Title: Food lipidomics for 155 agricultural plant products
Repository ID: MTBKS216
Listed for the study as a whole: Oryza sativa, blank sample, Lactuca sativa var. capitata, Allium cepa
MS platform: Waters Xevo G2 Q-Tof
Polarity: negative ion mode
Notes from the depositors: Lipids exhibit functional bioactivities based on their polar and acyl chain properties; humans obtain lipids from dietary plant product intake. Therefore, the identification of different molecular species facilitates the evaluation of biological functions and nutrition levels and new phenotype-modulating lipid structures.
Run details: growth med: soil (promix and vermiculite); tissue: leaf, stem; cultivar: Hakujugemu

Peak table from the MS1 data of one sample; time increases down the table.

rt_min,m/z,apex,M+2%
2.62,868.518,4.1e2,-
2.62,968.517,2.3e2,-
2.63,107.026,2.2e2,-
2.63,691.454,3.7e2,-
2.63,852.517,3.5e2,-
2.63,902.571,3.4e2,-
2.63,906.523,2.9e2,-
2.63,692.438,2.4e2,-
2.63,693.444,4.7e2,-
2.63,821.500,2.4e2,-
2.64,867.498,3.1e2,-
2.64,199.805,5.5e2,-
2.64,159.971,5.1e2,-
2.64,784.483,4.2e2,-
2.64,101.933,3.9e2,-
2.64,672.462,2.6e2,-
2.64,829.514,2.5e2,-
2.64,121.041,2.2e2,-
2.64,106.041,2.1e2,-
2.65,867.514,5.5e2,-
2.65,695.469,6.0e2,-
2.66,671.465,4.7e2,-
2.66,901.570,4.5e2,-
2.66,257.819,5.6e2,-
2.66,180.836,4.4e2,-
2.66,119.021,4.3e2,-
2.67,828.504,6.8e2,-
2.67,159.976,3.8e2,-
2.67,851.527,2.6e2,-
2.67,841.475,2.3e2,-
2.67,243.903,2.2e2,-
2.67,199.808,5.6e2,-
2.67,857.473,4.3e2,-
2.67,160.842,3.7e2,-
2.68,812.504,3.7e2,-
2.68,144.884,3.5e2,-
2.68,144.924,3.2e2,-
2.68,836.545,5.0e2,-
2.68,694.460,2.8e2,-
2.69,134.037,2.1e2,-
2.69,320.718,3.3e2,-
2.69,159.977,2.5e2,-
2.70,195.813,7.0e2,-
2.70,107.025,6.1e2,-
2.70,890.533,2.0e2,-
2.70,279.234,2.4e2,-
2.70,261.893,2.0e2,-
2.71,916.545,3.6e2,-
2.71,180.840,6.1e2,-
2.71,137.009,2.5e2,-
2.72,1031.564,5.4e2,-
2.72,134.897,3.6e2,-
2.72,989.569,2.2e2,-
2.72,158.977,7.6e2,-
2.72,199.804,4.9e2,-
2.72,951.566,4.2e2,-
2.72,146.962,3.2e2,-
2.72,1128.557,2.8e2,-
2.72,828.500,2.4e2,-
2.73,949.550,3.2e2,-
2.73,990.545,2.2e2,-
2.73,987.550,3.3e2,-
2.73,731.444,2.6e2,-
2.74,1111.532,2.6e2,-
2.74,130.040,2.4e2,-
2.74,148.052,2.1e2,-
2.74,669.453,7.5e2,-
2.75,1004.524,4.4e2,-
2.75,1127.552,4.3e2,-
2.75,1065.527,3.8e2,-
2.75,695.455,2.2e2,-
2.76,670.455,3.5e2,-
2.76,949.563,2.8e2,-
2.76,221.840,4.9e2,-
2.76,950.560,2.7e2,-
2.76,115.919,2.6e2,-
2.76,672.469,2.0e2,-
2.77,116.928,3.0e2,-
2.77,732.451,2.2e2,-
2.78,670.445,5.2e2,-
2.78,671.458,4.3e2,-
2.78,137.008,3.4e2,-
2.78,299.207,2.6e2,-
2.78,144.879,2.3e2,-
2.78,769.440,2.0e2,-
2.78,691.439,3.5e2,-
2.78,320.721,2.1e2,-
2.79,257.815,3.0e2,-
2.79,882.546,2.3e2,-
2.80,142.883,2.2e2,-
2.80,109.041,7.4e2,-
2.80,773.460,6.2e2,-
2.80,829.471,2.4e2,-
2.80,261.894,2.3e2,-
2.80,831.495,5.0e2,-
2.80,855.502,3.1e2,-
2.81,199.806,5.8e2,-
2.81,863.486,3.8e2,-
2.81,757.461,5.4e2,-
2.81,854.516,4.6e2,-
2.81,864.487,3.4e2,-
2.81,762.480,3.1e2,-
2.81,144.882,2.9e2,-
2.81,695.457,2.1e2,-
2.82,297.868,2.6e2,-
2.82,918.562,5.1e2,-
2.83,671.452,5.4e2,-
2.83,848.505,5.2e2,-
2.83,255.818,3.2e2,-
2.83,842.502,2.6e2,-
2.83,162.838,2.4e2,-
2.83,884.548,2.1e2,-
2.83,902.574,3.1e2,-
2.83,882.560,2.8e2,-
2.83,919.567,2.5e2,-
2.83,160.840,2.2e2,-
2.84,693.448,4.4e2,-
2.84,854.527,2.6e2,-
2.84,645.422,4.1e2,-
2.84,123.056,2.3e2,-
2.85,671.464,4.7e2,-
2.85,672.477,3.3e2,-
2.85,101.936,2.3e2,-
2.86,857.542,4.2e2,-
2.86,124.051,2.3e2,-
2.86,903.562,2.2e2,-
2.86,864.580,4.3e2,-
2.86,830.526,2.4e2,-
2.87,759.471,5.4e2,-
2.87,910.575,5.3e2,-
2.87,935.552,4.0e2,-
2.87,934.561,3.5e2,-
2.88,257.819,5.6e2,-
2.88,759.486,3.2e2,-
2.88,160.845,2.2e2,-
2.88,823.527,4.5e2,-
2.88,144.923,3.7e2,-
2.89,997.565,5.8e2,-
2.89,930.575,4.8e2,-
2.89,692.439,2.1e2,-
2.89,864.569,5.8e2,-
2.89,182.836,4.0e2,-
2.89,107.025,3.5e2,-
2.90,671.459,5.9e2,-
2.90,883.557,5.0e2,-
2.90,859.547,4.1e2,-
2.90,911.584,3.6e2,-
2.90,661.436,2.6e2,-
2.90,121.040,2.2e2,-
2.90,924.506,2.4e2,-
2.91,954.504,3.5e2,-
2.91,998.568,3.5e2,-
2.91,670.445,3.2e2,-
2.91,850.545,2.3e2,-
2.91,256.239,4.6e2,-
2.91,257.824,3.8e2,-
2.91,670.458,3.6e2,-
2.92,159.975,2.9e2,-
2.92,671.474,4.3e2,-
2.93,219.842,6.0e2,-
2.93,843.486,3.1e2,-
2.93,322.710,3.0e2,-
2.93,695.463,2.8e2,-
2.93,837.535,2.7e2,-
2.94,180.839,6.0e2,-
2.94,142.881,4.7e2,-
2.94,137.011,3.2e2,-
2.95,870.505,4.4e2,-
2.95,847.503,2.7e2,-
2.95,757.461,2.2e2,-
2.95,905.435,2.2e2,-
2.95,890.516,4.9e2,-
2.95,160.840,2.9e2,-
2.96,219.847,4.8e2,-
2.96,775.491,3.3e2,-
2.96,996.531,2.1e2,-
2.96,923.432,2.1e2,-
2.96,195.813,7.5e2,-
2.96,928.574,7.0e2,-
2.96,671.466,5.2e2,-
2.96,527.286,3.8e2,-
2.96,136.054,2.9e2,-
2.96,891.533,2.6e2,-
2.96,889.530,2.1e2,-
2.96,809.450,2.1e2,-
2.96,788.507,5.8e2,-
2.96,998.582,2.2e2,-
2.96,924.461,2.0e2,-
2.97,513.309,6.1e2,-
2.97,905.448,3.7e2,-
2.97,107.024,2.7e2,-
2.98,826.508,6.6e2,-
2.98,606.404,4.3e2,-
2.98,950.498,3.5e2,-
2.98,130.043,2.5e2,-
2.98,291.194,2.1e2,-
2.98,888.485,2.0e2,-
2.99,919.515,2.6e2,-
2.99,277.218,2.1e2,-
3.00,828.507,3.6e2,-
3.00,695.461,2.9e2,-
3.00,632.427,2.2e2,-
3.00,949.509,3.9e2,-
3.00,910.585,2.7e2,-
3.01,769.478,3.4e2,-
3.02,635.393,4.2e2,-
3.02,670.455,4.0e2,-
3.02,947.483,3.2e2,-
3.02,850.488,2.7e2,-
3.03,634.398,4.0e2,-
3.03,930.606,3.1e2,-
3.03,832.534,2.4e2,-
3.04,691.442,4.0e2,-
3.04,144.888,2.8e2,-
3.04,841.538,2.7e2,-
3.04,299.200,2.1e2,-
3.04,257.822,2.0e2,-
3.05,856.530,4.3e2,-
3.05,255.820,2.8e2,-
3.05,834.533,2.2e2,-
3.05,148.055,2.0e2,-
3.06,219.845,5.8e2,-
3.06,791.529,2.4e2,-
3.07,695.463,4.8e2,-
3.07,221.842,4.5e2,-
3.07,947.610,4.0e2,-
3.07,931.610,3.3e2,-
3.07,693.446,4.2e2,-
3.07,144.883,3.1e2,-
3.07,160.842,2.5e2,-
3.07,982.552,2.2e2,-
3.07,946.592,7.3e2,-
3.07,911.583,2.1e2,-
3.08,824.539,4.3e2,-
3.08,981.557,3.4e2,-
3.08,123.058,2.5e2,-
3.09,945.583,7.5e2,-
3.09,823.546,3.2e2,-
3.09,928.543,2.6e2,-
3.09,130.045,4.0e2,-
3.09,840.538,3.2e2,-
3.09,299.197,2.3e2,-
3.09,107.023,3.7e2,-
3.10,670.442,5.0e2,-
3.10,841.489,2.2e2,-
3.10,860.568,5.1e2,-
3.10,670.454,3.7e2,-
3.11,839.473,5.9e2,-
3.11,180.841,5.7e2,-
3.11,122.034,2.6e2,-
3.11,257.820,2.5e2,-
3.11,159.976,2.2e2,-
3.12,832.528,7.3e2,-
3.12,695.463,3.4e2,-
3.12,833.518,2.6e2,-
3.13,828.500,2.2e2,-
3.14,633.435,7.2e2,-
3.14,969.517,2.8e2,-
3.14,900.568,2.2e2,-
3.14,144.883,2.1e2,-
3.15,1183.806,6.8e2,-
3.15,816.524,3.1e2,-
3.15,820.532,3.0e2,-
3.17,123.056,4.4e2,-
3.17,649.430,2.7e2,-
3.18,745.501,5.3e2,-
3.18,299.201,5.2e2,-
3.18,816.544,3.1e2,-
3.19,734.260,3.3e2,-
3.19,101.935,3.2e2,-
3.20,922.606,7.5e2,-
3.20,905.480,5.1e2,-
3.24,935.459,6.8e2,-
3.24,906.608,5.8e2,-
3.25,954.410,3.1e2,-
3.26,322.716,3.5e2,-
3.26,299.205,2.8e2,-
3.26,921.463,2.4e2,-
3.28,134.037,3.0e2,-
3.28,286.760,2.1e2,-
3.29,943.508,6.5e2,-
3.29,971.538,6.5e2,-
3.29,607.425,4.0e2,-
3.29,907.532,3.1e2,-
3.29,106.042,2.2e2,-
3.29,195.810,5.4e2,-
3.29,136.052,3.2e2,-
3.29,970.549,7.4e2,-
3.29,997.555,3.6e2,-
3.29,888.599,3.2e2,-
3.29,847.508,3.0e2,-
3.29,696.459,2.4e2,-
3.30,610.399,4.3e2,-
3.30,910.594,2.7e2,-
3.30,861.602,3.3e2,-
3.30,666.412,3.3e2,-
3.30,144.880,2.9e2,-
3.30,159.974,2.4e2,-
3.31,671.471,4.6e2,-
3.31,622.450,4.2e2,-
3.31,822.532,3.5e2,-
3.32,695.481,5.7e2,-
3.32,199.807,4.4e2,-
3.32,667.414,3.5e2,-
3.33,694.443,2.5e2,-
3.33,160.843,2.2e2,-
3.33,898.492,2.2e2,-
3.33,455.359,4.4e2,-
3.33,697.458,3.0e2,-
3.33,692.437,2.4e2,-
3.34,906.596,3.0e2,-
3.34,195.814,7.2e2,-
3.34,831.500,5.7e2,-
3.34,219.848,3.9e2,-
3.34,221.847,2.1e2,-
3.35,255.822,3.1e2,-
3.35,623.412,3.6e2,-
3.35,795.496,3.5e2,-
3.35,715.435,3.7e2,-
3.35,101.936,3.0e2,-
3.36,611.406,5.6e2,-
3.36,912.601,4.4e2,-
3.36,257.816,3.1e2,-
3.36,728.480,2.7e2,-
3.36,123.056,2.4e2,-
3.37,199.811,4.8e2,-
3.37,1081.545,4.1e2,-
3.37,706.459,3.2e2,-
3.38,787.499,4.3e2,-
3.38,182.834,2.3e2,-
3.38,299.206,2.2e2,-
3.39,939.457,5.5e2,-
3.39,1019.532,2.9e2,-
3.39,924.571,2.8e2,-
3.39,835.538,2.8e2,-
3.40,981.572,3.8e2,-
3.40,922.563,3.8e2,-
3.40,101.933,2.6e2,-
3.43,909.562,3.8e2,-
3.44,789.487,6.2e2,-
3.44,199.804,3.6e2,-
3.45,197.809,7.3e2,-
3.45,1070.539,3.0e2,-
3.45,713.494,2.3e2,-
3.45,947.540,6.3e2,-
3.45,1007.534,5.1e2,-
3.45,219.844,3.9e2,-
3.45,670.460,3.6e2,-
3.45,997.555,5.8e2,-
3.45,727.455,3.6e2,-
3.45,159.974,3.0e2,-
3.46,134.033,4.1e2,-
3.46,828.503,3.3e2,-
3.46,980.591,2.8e2,-
3.46,835.566,2.8e2,-
3.46,107.028,2.3e2,-
3.46,924.590,2.1e2,-
3.46,904.587,4.1e2,-
3.46,144.882,3.7e2,-
3.46,747.503,3.1e2,-
3.47,721.464,3.3e2,-
3.47,136.050,2.4e2,-
3.47,822.514,2.0e2,-
3.47,109.040,7.6e2,-
3.47,911.567,6.0e2,-
3.47,834.548,5.7e2,-
3.47,1023.535,3.1e2,-
3.47,825.524,3.0e2,-
3.47,807.476,2.9e2,-
3.47,715.448,2.3e2,-
3.47,739.519,6.1e2,-
3.47,844.514,4.9e2,-
3.47,747.477,3.3e2,-
3.47,299.198,3.2e2,-
3.47,763.536,2.6e2,-
3.50,971.542,6.5e2,-
3.50,862.580,3.9e2,-
3.50,729.469,3.1e2,-
3.52,1537.971,3.0e2,-
3.59,142.883,2.1e2,-
3.65,887.372,3.9e2,-
3.65,738.517,2.4e2,-
3.65,812.480,2.1e2,-
3.68,669.442,5.0e2,-
3.71,846.515,7.1e2,-
3.71,109.040,6.7e2,-
3.71,1000.576,4.7e2,-
3.74,100.933,6.7e2,-
3.74,127.051,2.9e2,-
3.76,751.521,5.0e2,-
3.80,812.499,7.3e2,-
3.84,808.536,3.9e2,-
3.84,1456.992,2.4e2,-
3.90,813.524,5.7e2,-
3.93,1503.051,6.3e2,-
3.96,804.556,5.9e2,-
3.96,144.884,2.6e2,-
3.99,1577.077,2.9e2,-
4.06,766.536,6.1e2,-
4.06,964.616,2.9e2,-
